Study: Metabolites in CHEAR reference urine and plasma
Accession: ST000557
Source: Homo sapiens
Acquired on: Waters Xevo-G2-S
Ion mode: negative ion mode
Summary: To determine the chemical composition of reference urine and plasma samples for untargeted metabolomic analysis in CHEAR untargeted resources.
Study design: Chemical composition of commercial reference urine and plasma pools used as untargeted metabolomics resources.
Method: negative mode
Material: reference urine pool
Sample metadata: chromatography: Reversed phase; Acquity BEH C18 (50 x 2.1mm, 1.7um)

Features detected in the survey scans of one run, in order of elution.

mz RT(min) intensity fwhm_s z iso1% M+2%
229.083 3.56 5.0e3 4 - - -
252.992 3.56 4.2e3 19 - - -
619.015 3.56 3.7e3 6 - - -
158.925 3.58 2.7e4 6 - - -
1012.673 3.58 2.5e4 5 - - -
603.808 3.58 2.3e4 4 - - -
292.922 3.58 2.0e4 3 - - -
723.761 3.58 1.8e4 4 - - -
296.895 3.58 1.5e4 6 - - -
325.079 3.58 1.5e4 7 - - -
347.062 3.58 1.3e4 5 - - -
196.895 3.58 1.2e4 5 - - -
467.016 3.58 1.1e4 5 - - -
510.860 3.58 9.1e3 6 - - -
903.687 3.58 5.6e3 9 - - -
307.003 3.58 5.1e3 9 - - -
135.971 3.58 4.0e3 9 - - -
202.994 3.58 3.9e3 13 - - -
284.997 3.58 3.7e3 9 - - -
938.678 3.58 3.3e3 7 - - -
438.835 3.59 2.7e4 12 - - -
625.791 3.59 2.6e4 14 - - -
614.802 3.59 2.4e4 11 - - -
1034.657 3.59 2.1e4 4 - - -
565.809 3.59 1.8e4 7 - - -
1132.632 3.59 1.2e4 3 - - -
903.717 3.59 9.0e3 9 - - -
952.703 3.59 8.7e3 10 - - -
423.089 3.59 7.6e3 7 - - -
558.802 3.59 6.0e3 11 - - -
283.000 3.59 3.6e3 4 - - -
1056.640 3.61 1.8e4 12 - - -
865.706 3.61 1.7e4 11 - - -
1100.594 3.61 1.5e4 3 - - -
1198.574 3.61 9.4e3 5 - - -
1154.631 3.61 6.6e3 5 - - -
419.093 3.61 6.6e3 4 - - -
577.803 3.61 5.1e3 12 - - -
452.995 3.61 4.2e3 6 - - -
817.721 3.61 3.7e3 7 - - -
220.894 3.63 2.0e4 15 - - -
186.934 3.63 1.8e4 7 - - -
462.811 3.63 9.3e3 6 - - -
452.919 3.63 5.6e3 10 - - -
726.761 3.63 5.5e3 7 - - -
839.710 3.63 4.9e3 5 - - -
659.767 3.63 4.7e3 7 - - -
374.885 3.64 3.2e4 9 - - -
522.788 3.64 2.5e4 7 - - -
322.913 3.64 2.2e4 7 - - -
584.812 3.64 1.7e4 6 - - -
476.831 3.64 1.7e4 9 - - -
352.903 3.64 1.6e4 8 - - -
116.928 3.64 1.4e4 8 - - -
494.844 3.64 1.3e4 7 - - -
510.793 3.64 1.2e4 12 - - -
442.873 3.64 8.9e3 7 - - -
562.832 3.64 7.4e3 6 - - -
796.706 3.64 7.1e3 7 - - -
622.770 3.64 5.2e3 11 - - -
572.883 3.64 4.8e3 6 - - -
214.934 3.64 4.2e3 7 - - -
174.052 3.66 2.1e4 4 - - -
409.075 3.66 2.1e4 6 - - -
334.893 3.66 1.6e4 8 - - -
808.711 3.66 1.5e4 7 - - -
578.790 3.66 1.2e4 12 - - -
698.747 3.66 8.3e3 11 1 72 -
818.698 3.66 6.8e3 6 - - -
390.837 3.66 3.9e3 7 - - -
729.734 3.68 3.3e4 6 - - -
460.814 3.68 2.9e4 10 - - -
685.773 3.68 2.3e4 11 - - -
300.866 3.68 2.2e4 12 - - -
1100.606 3.68 2.2e4 4 - - -
805.731 3.68 2.0e4 10 - - -
745.750 3.68 1.9e4 10 - - -
772.762 3.68 1.8e4 7 - - -
969.659 3.68 1.6e4 7 - - -
996.653 3.68 1.5e4 8 - - -
1018.632 3.68 1.4e4 9 - - -
991.639 3.68 1.4e4 6 - - -
528.805 3.68 1.3e4 9 - - -
442.804 3.68 1.2e4 13 - - -
1029.615 3.68 1.1e4 6 - - -
429.839 3.68 9.9e3 7 - - -
436.841 3.68 8.9e3 6 - - -
985.657 3.68 8.7e3 8 - - -
488.812 3.68 8.5e3 10 - - -
840.693 3.68 8.0e3 8 - - -
1034.642 3.68 7.3e3 6 - - -
562.765 3.68 6.9e3 10 - - -
424.794 3.68 6.7e3 11 - - -
785.707 3.68 6.4e3 5 - - -
918.676 3.68 5.9e3 7 - - -
630.754 3.68 5.5e3 7 - - -
1138.574 3.68 5.4e3 6 - - -
1020.621 3.68 5.2e3 6 - - -
660.747 3.68 5.1e3 6 - - -
788.040 3.68 4.1e3 5 - - -
489.818 3.69 3.3e4 6 - - -
680.745 3.69 3.3e4 7 - - -
827.714 3.69 3.0e4 8 - - -
876.703 3.69 3.0e4 8 - - -
404.875 3.69 3.0e4 9 - - -
800.704 3.69 2.9e4 7 - - -
849.694 3.69 2.9e4 9 - - -
920.662 3.69 2.6e4 6 - - -
887.694 3.69 2.6e4 9 - - -
1078.621 3.69 2.6e4 7 - - -
751.718 3.69 2.1e4 4 - - -
368.854 3.69 2.1e4 9 - - -
546.815 3.69 2.0e4 8 - - -
871.678 3.69 2.0e4 6 - - -
947.672 3.69 2.0e4 6 - - -
811.696 3.69 1.9e4 6 1 20 -
1040.625 3.69 1.9e4 7 - - -
440.829 3.69 1.7e4 8 - - -
931.659 3.69 1.7e4 4 - - -
734.763 3.69 1.7e4 8 - - -
467.837 3.69 1.6e4 8 - - -
580.775 3.69 1.4e4 11 - - -
1122.593 3.69 1.3e4 6 - - -
582.771 3.69 1.3e4 8 - - -
985.674 3.69 1.3e4 6 - - -
925.691 3.69 1.3e4 8 - - -
600.779 3.69 1.3e4 8 - - -
420.826 3.69 1.3e4 10 - - -
386.864 3.69 1.1e4 8 - - -
914.677 3.69 1.1e4 9 - - -
1160.588 3.69 1.1e4 7 - - -
1089.620 3.69 1.1e4 5 - - -
1111.594 3.69 1.1e4 5 - - -
1176.593 3.69 1.1e4 8 - - -
605.774 3.69 9.6e3 6 - - -
1056.608 3.69 9.0e3 8 - - -
676.751 3.69 8.9e3 9 - - -
670.750 3.69 8.1e3 6 - - -
820.698 3.69 8.1e3 4 - - -
867.678 3.69 7.1e3 7 - - -
927.657 3.69 6.5e3 6 - - -
953.636 3.69 5.9e3 8 - - -
747.720 3.69 4.9e3 7 - - -
418.847 3.69 4.4e3 4 - - -
878.663 3.69 4.2e3 7 - - -
1052.615 3.69 4.1e3 4 - - -
288.887 3.71 2.1e4 8 - - -
830.700 3.71 2.0e4 4 - - -
112.985 3.71 1.9e4 8 - - -
485.814 3.71 1.2e4 7 - - -
545.794 3.71 1.2e4 7 - - -
1051.629 3.71 1.0e4 7 - - -
356.875 3.71 9.7e3 7 - - -
190.035 3.71 9.3e3 6 - - -
770.715 3.71 9.2e3 5 - - -
868.687 3.71 9.1e3 6 - - -
519.808 3.71 8.0e3 5 - - -
807.699 3.71 7.6e3 7 - - -
846.724 3.71 6.7e3 6 - - -
773.701 3.71 6.0e3 7 - - -
938.649 3.71 5.9e3 6 - - -
755.719 3.71 5.1e3 6 - - -
695.742 3.71 4.6e3 6 - - -
1067.606 3.71 4.3e3 10 - - -
245.043 3.73 1.6e4 4 - - -
969.637 3.73 8.8e3 6 - - -
612.742 3.73 8.6e3 4 - - -
992.634 3.73 4.8e3 8 - - -
784.663 3.75 3.1e4 8 - - -
729.714 3.75 2.7e4 7 - - -
550.772 3.75 1.8e4 5 - - -
871.649 3.75 1.8e4 6 1 24 -
1051.587 3.75 9.1e3 7 - - -
996.627 3.75 7.2e3 8 - - -
572.763 3.75 5.2e3 9 - - -
572.742 3.75 3.9e3 7 - - -
120.996 3.75 3.2e3 4 - - -
129.019 3.77 3.2e4 7 - - -
128.035 3.77 3.1e4 4 - - -
482.780 3.77 2.8e4 5 - - -
480.800 3.77 2.7e4 7 - - -
262.870 3.77 1.7e4 4 - - -
423.088 3.77 1.3e4 6 - - -
205.035 3.77 7.4e3 6 - - -
818.683 3.77 7.3e3 6 - - -
149.009 3.77 6.5e3 6 - - -
209.030 3.77 6.1e3 3 - - -
87.008 3.78 2.8e4 4 - - -
600.745 3.78 2.2e4 5 - - -
367.029 3.78 1.3e4 4 - - -
85.029 3.78 1.2e4 4 - - -
433.110 3.78 1.1e4 4 - - -
698.724 3.78 1.0e4 6 - - -
147.030 3.78 8.5e3 4 - - -
154.998 3.78 6.1e3 6 - - -
365.040 3.80 3.2e4 5 - - -
554.796 3.80 3.1e4 4 - - -
217.910 3.80 6.5e3 7 - - -
196.924 3.82 1.6e4 8 - - -
648.977 3.82 5.2e3 5 - - -
436.837 3.82 4.7e3 4 - - -
97.038 3.83 1.8e4 4 - - -
472.791 3.83 1.5e4 7 - - -
352.839 3.83 1.2e4 5 - - -
96.987 3.83 7.6e3 5 - - -
318.860 3.83 6.4e3 6 - - -
570.771 3.83 4.5e3 6 - - -
532.827 3.85 2.2e4 8 - - -
652.776 3.85 1.6e4 5 - - -
310.970 3.85 1.1e4 9 - - -
260.023 3.85 7.6e3 11 - - -
870.705 3.85 6.4e3 6 - - -
516.067 3.87 1.4e4 5 - - -
801.006 3.87 8.2e3 4 - - -
848.732 3.87 4.3e3 5 - - -
542.996 3.87 3.3e3 5 - - -
412.876 3.88 1.4e4 6 - - -
288.991 3.88 6.9e3 8 - - -
314.993 3.88 6.9e3 7 - - -
259.004 3.88 6.0e3 7 - - -
368.995 3.88 4.7e3 8 - - -
192.990 3.88 4.6e3 7 - - -
596.998 3.88 3.4e3 7 - - -
212.003 3.88 3.4e3 6 - - -
511.008 3.88 3.4e3 9 - - -
505.004 3.88 3.2e3 5 - - -
196.891 3.90 2.4e4 46 1 13 -
302.056 3.90 2.2e4 4 - - -
158.925 3.90 1.8e4 23 - - -
178.884 3.90 1.4e4 39 - - -
290.957 3.90 1.3e4 6 - - -
187.006 3.90 1.3e4 47 - - -
241.011 3.90 1.2e4 6 - - -
466.989 3.90 6.2e3 8 - - -
316.988 3.90 5.0e3 7 - - -
510.850 3.90 4.7e3 5 - - -
515.006 3.90 4.1e3 10 - - -
188.983 3.90 4.0e3 24 - - -
220.985 3.90 4.0e3 41 - - -
431.016 3.90 3.8e3 7 - - -
408.994 3.90 3.7e3 8 - - -
548.990 3.90 3.5e3 7 - - -
326.986 3.90 3.3e3 11 - - -
286.104 3.92 2.4e4 4 - - -
333.060 3.92 7.9e3 6 - - -
100.933 3.92 7.9e3 57 - - -
242.987 3.92 5.1e3 11 - - -
468.997 3.92 4.5e3 9 - - -
566.997 3.92 4.4e3 37 - - -
286.996 3.92 4.2e3 8 - - -
658.994 3.92 4.0e3 13 - - -
400.999 3.92 3.9e3 10 - - -
482.997 3.92 3.8e3 11 - - -
236.999 3.92 3.7e3 13 - - -
587.018 3.92 3.2e3 8 - - -
657.015 3.94 3.3e4 6 - - -
462.092 3.94 1.8e4 4 - - -
754.995 3.94 1.6e4 8 - - -
678.998 3.94 1.4e4 4 - - -
421.065 3.94 1.2e4 4 - - -
663.021 3.94 8.8e3 8 - - -
581.020 3.94 7.7e3 7 - - -
353.111 3.94 4.8e3 7 - - -
276.993 3.94 4.5e3 74 - - -
373.013 3.94 4.2e3 26 - - -
320.999 3.94 4.1e3 19 - - -
494.022 3.94 4.0e3 6 - - -
226.994 3.94 3.8e3 41 - - -
291.010 3.94 3.8e3 17 - - -
637.002 3.94 3.6e3 7 - - -
312.988 3.94 3.6e3 14 - - -
362.990 3.94 3.5e3 16 - - -
317.008 3.94 3.5e3 25 - - -
349.073 3.95 3.2e4 4 - - -
200.940 3.95 2.1e4 6 - - -
513.123 3.95 1.6e4 4 - - -
182.938 3.95 1.2e4 5 - - -
575.011 3.95 1.0e4 6 - - -
320.896 3.95 8.9e3 5 - - -
274.990 3.95 7.1e3 8 - - -
228.064 3.95 5.7e3 4 - - -
761.004 3.95 5.6e3 7 - - -
672.995 3.95 5.5e3 11 - - -
351.055 3.95 5.0e3 9 - - -
114.949 3.95 4.3e3 57 - - -
473.002 3.95 4.0e3 9 - - -
158.940 3.95 3.8e3 28 - - -
366.994 3.95 3.8e3 5 - - -
173.987 3.95 3.5e3 22 - - -
202.996 3.97 5.6e3 38 - - -
264.988 3.97 5.4e3 11 - - -
304.983 3.97 4.9e3 16 - - -
349.006 3.97 4.8e3 9 - - -
252.992 3.97 4.4e3 11 - - -
266.987 3.97 4.3e3 31 - - -
435.000 3.97 4.3e3 19 - - -
298.996 3.97 4.3e3 11 - - -
505.011 3.97 4.0e3 8 - - -
463.013 3.97 4.0e3 14 - - -
480.996 3.97 3.8e3 16 - - -
530.994 3.97 3.7e3 11 - - -
443.006 3.97 3.6e3 13 - - -
165.040 3.97 3.4e3 10 - - -
170.985 3.97 3.3e3 8 - - -
655.020 3.97 3.3e3 16 - - -
465.015 3.97 3.3e3 7 - - -
196.985 3.97 3.3e3 25 - - -
419.000 3.97 3.2e3 14 - - -
134.865 3.99 3.3e4 25 - - -
132.868 3.99 2.8e4 23 - - -
433.110 3.99 2.0e4 8 1 19 -
475.041 3.99 1.7e4 3 - - -
136.862 3.99 1.2e4 24 - - -
203.103 3.99 9.8e3 4 - - -
261.006 3.99 8.4e3 5 - - -
85.029 3.99 7.8e3 13 - - -
294.029 3.99 6.9e3 4 - - -
218.989 3.99 5.5e3 126 - - -
268.990 3.99 5.2e3 19 - - -
595.009 3.99 5.2e3 18 - - -
187.942 3.99 5.1e3 13 - - -
178.842 3.99 4.4e3 22 - - -
417.007 3.99 4.3e3 8 - - -
302.990 3.99 4.3e3 29 - - -
522.999 3.99 4.3e3 8 - - -
350.994 3.99 4.2e3 19 - - -
211.001 3.99 4.1e3 14 - - -
485.002 3.99 4.1e3 21 - - -
247.000 3.99 4.0e3 21 - - -
188.997 3.99 3.6e3 8 - - -
374.985 3.99 3.6e3 22 - - -
465.003 3.99 3.5e3 24 - - -
364.983 3.99 3.4e3 18 - - -
259.093 4.00 3.0e4 4 - - -
292.914 4.00 1.6e4 16 - - -
439.005 4.00 5.2e3 11 - - -
312.993 4.00 5.1e3 13 - - -
307.004 4.00 4.8e3 10 - - -
217.976 4.00 4.7e3 20 - - -
336.993 4.00 4.2e3 18 - - -
434.992 4.00 4.1e3 8 - - -
130.995 4.00 3.7e3 18 - - -
280.985 4.00 3.5e3 19 - - -
343.002 4.00 3.5e3 19 - - -
551.033 4.00 3.4e3 6 - - -
200.998 4.00 3.4e3 136 - - -
510.991 4.00 3.2e3 9 - - -
358.058 4.02 3.2e4 3 - - -
242.078 4.02 2.6e4 4 - - -
260.089 4.02 2.4e4 3 - - -
181.029 4.02 1.8e4 4 - - -
225.052 4.02 1.7e4 3 - - -
247.093 4.02 1.6e4 4 - - -
288.989 4.02 7.7e3 12 - - -
168.987 4.02 6.8e3 26 - - -
331.006 4.02 6.0e3 20 - - -
300.990 4.02 5.7e3 16 - - -
420.999 4.02 5.4e3 7 - - -
274.996 4.02 5.3e3 23 - - -
341.007 4.02 5.0e3 13 - - -
245.043 4.02 4.0e3 8 - - -
314.987 4.02 3.9e3 11 - - -
228.991 4.02 3.6e3 23 - - -
563.018 4.02 3.4e3 19 - - -
283.002 4.02 3.2e3 26 - - -
189.051 4.04 3.2e4 5 - - -
309.003 4.04 3.0e4 6 - - -
287.021 4.04 2.4e4 5 - - -
154.014 4.04 1.7e4 4 - - -
127.051 4.04 1.5e4 4 - - -
211.033 4.04 9.6e3 4 - - -
128.035 4.04 8.6e3 8 - - -
384.996 4.04 6.8e3 18 - - -
496.090 4.04 6.7e3 5 - - -
264.991 4.04 5.5e3 24 - - -
250.995 4.04 5.0e3 44 - - -
84.938 4.04 4.8e3 65 - - -
332.999 4.04 3.7e3 9 - - -
278.985 4.04 3.6e3 20 - - -
461.004 4.04 3.4e3 7 - - -
376.984 4.04 3.3e3 9 - - -
351.011 4.04 3.2e3 17 - - -
243.062 4.06 2.7e4 3 - - -
359.041 4.06 2.6e4 4 - - -
272.993 4.06 2.2e4 6 - - -
381.023 4.06 9.8e3 4 - - -
406.983 4.06 6.0e3 10 - - -
446.998 4.06 5.6e3 9 - - -
743.012 4.06 5.3e3 6 - - -
358.995 4.06 5.3e3 19 - - -
284.999 4.06 5.1e3 25 - - -
770.998 4.06 4.9e3 6 - - -
326.991 4.06 4.9e3 4 - - -
576.996 4.06 4.1e3 24 - - -
499.010 4.06 4.1e3 10 - - -
423.044 4.06 3.7e3 4 - - -
294.982 4.06 3.6e3 17 - - -
416.995 4.06 3.5e3 9 - - -
422.991 4.06 3.3e3 6 - - -
180.990 4.06 3.3e3 30 - - -
